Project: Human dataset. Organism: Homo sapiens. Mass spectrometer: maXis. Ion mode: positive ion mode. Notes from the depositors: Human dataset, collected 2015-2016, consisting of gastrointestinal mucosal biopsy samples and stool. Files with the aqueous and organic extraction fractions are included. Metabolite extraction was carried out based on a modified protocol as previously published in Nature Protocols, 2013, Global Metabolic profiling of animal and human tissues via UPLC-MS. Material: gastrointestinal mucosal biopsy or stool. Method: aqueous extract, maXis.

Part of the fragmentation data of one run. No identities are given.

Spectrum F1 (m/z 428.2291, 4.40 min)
MZ	Abundance
428.2301	10000
196.0851	1144
181.0809	1006
129.1026	861
409.1760	844
426.2240	812
425.7147	633
207.0491	625
243.0891	625
235.0456	552
385.3372	552
391.1917	544
281.0829	536
169.0589	511

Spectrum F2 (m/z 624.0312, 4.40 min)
MZ	Abundance
622.0281	10000
540.0049	1133
477.9879	442
558.0155	411
475.9913	300
624.0305	296
393.9693	247
455.9856	234
415.9712	208

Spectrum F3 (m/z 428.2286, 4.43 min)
MZ	Abundance
428.2284	10000
120.0809	1193
425.7230	1096
262.1230	868
227.1014	857
426.2177	835
193.0674	781
254.1059	781
387.0110	781
104.1079	770
191.0760	770
199.1879	737
387.1833	737
327.1148	727

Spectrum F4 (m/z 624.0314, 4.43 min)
MZ	Abundance
622.0281	10000
540.0052	1193
477.9887	450
558.0147	351
393.9700	280
624.0305	228
455.9866	213
475.9940	208

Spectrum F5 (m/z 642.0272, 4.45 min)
MZ	Abundance
602.0259	10000
129.1013	7837
546.2999	7124
171.1124	5527
229.1170	5356
226.1210	4814
181.1015	4045
185.1640	3989
286.1372	3618
228.1264	3418
325.1893	3418
200.1357	3306
412.2223	3220
366.1463	3135

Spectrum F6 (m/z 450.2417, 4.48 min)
MZ	Abundance
450.2422	10000
359.2557	870
277.1086	794
155.0825	750
173.1252	718
283.1691	699
447.2372	667
177.1152	540
384.6619	508
264.1199	502
343.1558	502
403.1982	489
280.1197	476
325.1097	476

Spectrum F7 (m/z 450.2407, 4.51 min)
MZ	Abundance
450.2412	10000
341.2358	1266
133.0858	1246
323.2224	1207
447.2310	1077
201.1207	1057
129.1015	957
359.2428	837
120.0828	768
196.0813	757
321.1880	757
147.0974	738
356.2369	738
448.2313	738

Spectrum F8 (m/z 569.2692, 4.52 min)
MZ	Abundance
237.1223	10000
110.0717	4314
120.0799	2668
136.0753	2032
183.1107	1935
235.1177	1896
446.1999	1127
238.1290	1099
207.1234	1070
283.1445	1058
397.6849	996
427.2044	967
236.1200	933
200.1049	922

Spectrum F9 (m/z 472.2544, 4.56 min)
MZ	Abundance
472.2534	10000
469.2431	964
469.7455	694
470.2446	522
310.8825	377
213.0974	354
425.7232	354
261.2136	349
144.0826	340
339.2038	340
419.2273	335
269.1210	331
183.1174	321
219.1023	321

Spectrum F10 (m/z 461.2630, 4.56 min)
MZ	Abundance
133.0860	10000
177.1090	9219
144.0743	9126
141.0703	5117
221.1274	4746
110.0713	4424
199.1121	4331
423.1934	3916
389.2892	3547
296.9635	3503
166.0849	3318
256.9020	3135
424.3446	3135
136.0748	3088

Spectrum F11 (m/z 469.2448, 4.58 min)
MZ	Abundance
469.2414	10000
177.1111	3545
133.0866	3022
110.0697	2659
447.2283	2432
187.1487	2386
280.7594	1909
351.6650	1614
447.7223	1591
284.1392	1569
380.1472	1545
213.9453	1522
250.9022	1522
296.8400	1522

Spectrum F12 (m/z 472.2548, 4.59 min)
MZ	Abundance
472.2545	10000
129.0966	1151
177.1091	854
469.2437	816
469.7518	714
254.9345	643
213.0854	585
387.2192	559
166.0885	521
448.2190	521
278.0966	475
345.2233	469
201.1223	463
167.0965	456
